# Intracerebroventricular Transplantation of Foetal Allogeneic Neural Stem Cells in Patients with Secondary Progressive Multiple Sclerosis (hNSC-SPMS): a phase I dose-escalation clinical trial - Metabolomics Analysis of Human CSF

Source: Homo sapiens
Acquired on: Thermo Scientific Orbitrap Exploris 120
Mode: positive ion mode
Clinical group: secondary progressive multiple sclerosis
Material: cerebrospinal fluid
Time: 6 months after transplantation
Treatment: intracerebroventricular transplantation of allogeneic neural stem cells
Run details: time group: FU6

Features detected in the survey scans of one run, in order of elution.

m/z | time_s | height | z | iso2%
67.0416 | 222 | 8.1e4 | - | -
239.0951 | 222 | 4.8e4 | - | -
849.1759 | 223 | 5.6e5 | 1 | -
373.0981 | 223 | 4.1e5 | 1 | -
807.2621 | 223 | 3.4e5 | 1 | -
766.1649 | 223 | 3.2e5 | - | -
746.1894 | 223 | 2.7e5 | 1 | -
308.0256 | 223 | 2.4e5 | - | -
281.0512 | 223 | 2.3e5 | - | -
768.1614 | 223 | 1.6e5 | - | -
190.0714 | 223 | 9.4e4 | - | -
249.0585 | 223 | 9.0e4 | - | -
448.1169 | 223 | 7.2e4 | - | -
188.0922 | 223 | 7.0e4 | - | -
503.1079 | 223 | 6.9e5 | 1 | 24
535.1705 | 223 | 5.7e5 | - | -
429.0890 | 223 | 3.7e5 | 1 | -
593.1581 | 223 | 3.0e5 | - | -
790.2465 | 223 | 2.1e5 | - | -
167.0554 | 223 | 2.1e5 | - | -
594.1584 | 223 | 1.9e5 | - | -
271.2268 | 223 | 1.6e5 | - | -
224.0633 | 223 | 1.5e5 | - | -
852.1717 | 223 | 1.2e5 | - | -
415.0367 | 223 | 1.1e5 | - | -
323.0772 | 223 | 6.5e4 | - | -
237.0804 | 223 | 6.0e4 | - | -
79.0291 | 223 | 1.4e5 | - | -
596.2235 | 223 | 1.3e5 | - | -
100.1123 | 223 | 7.3e4 | - | -
359.0285 | 223 | 2.0e5 | - | -
841.1541 | 223 | 9.8e4 | - | -
305.1571 | 223 | 6.7e4 | - | -
805.2446 | 224 | 1.9e5 | - | -
88.0758 | 224 | 8.7e4 | - | -
188.0242 | 224 | 5.3e4 | - | -
579.1060 | 224 | 6.4e4 | - | -
170.0964 | 224 | 1.1e5 | - | -
145.9855 | 224 | 5.3e5 | - | -
777.1369 | 224 | 2.9e5 | 1 | 45
732.2236 | 224 | 1.2e5 | 1 | 49
597.1169 | 224 | 9.2e4 | - | -
808.2243 | 224 | 8.0e4 | - | -
799.1187 | 224 | 7.7e4 | - | -
174.1277 | 225 | 1.9e5 | - | -
745.1539 | 225 | 1.5e5 | - | -
746.1540 | 225 | 1.2e5 | 1 | 32
731.1302 | 225 | 5.2e4 | - | -
103.9555 | 225 | 3.6e5 | - | -
158.0964 | 225 | 1.2e5 | - | -
261.1309 | 225 | 1.1e5 | - | -
845.1126 | 225 | 5.2e4 | - | -
932.2035 | 226 | 1.1e5 | - | -
243.9417 | 226 | 6.3e4 | - | -
83.0605 | 226 | 3.6e5 | - | -
809.0840 | 226 | 9.6e4 | - | -
797.5878 | 226 | 9.4e4 | - | -
934.2047 | 226 | 5.1e4 | - | -
412.0937 | 226 | 5.1e4 | - | -
124.0871 | 226 | 5.2e5 | - | -
590.2673 | 226 | 1.5e5 | - | -
217.1047 | 226 | 1.0e5 | - | -
591.2679 | 226 | 9.7e4 | - | -
474.9403 | 226 | 6.1e4 | - | -
704.2124 | 226 | 5.8e4 | - | -
816.5619 | 226 | 5.4e4 | - | -
693.1537 | 226 | 4.8e4 | - | -
97.5145 | 226 | 4.4e4 | - | -
472.9022 | 227 | 6.3e5 | - | -
744.8526 | 227 | 3.1e5 | - | -
101.0712 | 227 | 2.4e5 | - | -
270.9777 | 227 | 1.8e5 | - | -
541.1212 | 227 | 1.1e5 | - | -
367.2456 | 227 | 1.1e5 | - | -
944.5580 | 227 | 1.0e5 | - | -
293.2087 | 227 | 1.0e5 | - | -
610.1848 | 227 | 1.0e5 | - | -
807.5753 | 227 | 9.1e4 | - | -
105.0425 | 227 | 9.0e4 | - | -
858.2068 | 227 | 8.9e4 | - | -
319.2243 | 227 | 8.5e4 | - | -
785.0850 | 227 | 7.3e4 | - | -
229.1410 | 227 | 6.9e4 | - | -
946.6782 | 227 | 6.8e4 | - | -
615.1397 | 227 | 6.7e4 | - | -
406.9527 | 227 | 6.5e4 | - | -
307.1881 | 227 | 5.9e4 | - | -
365.1934 | 227 | 5.9e4 | - | -
884.5489 | 227 | 5.5e4 | - | -
766.5728 | 227 | 5.1e4 | - | -
776.7107 | 227 | 4.9e4 | - | -
335.2194 | 227 | 4.7e4 | - | -
216.9227 | 227 | 6.5e5 | - | -
850.5550 | 227 | 6.0e5 | 1 | -
707.1697 | 227 | 5.6e5 | 1 | 37
420.8852 | 227 | 3.9e5 | - | -
352.8976 | 227 | 3.7e5 | - | -
488.8726 | 227 | 3.7e5 | - | -
876.5708 | 227 | 2.8e5 | 1 | -
692.8350 | 227 | 2.8e5 | - | -
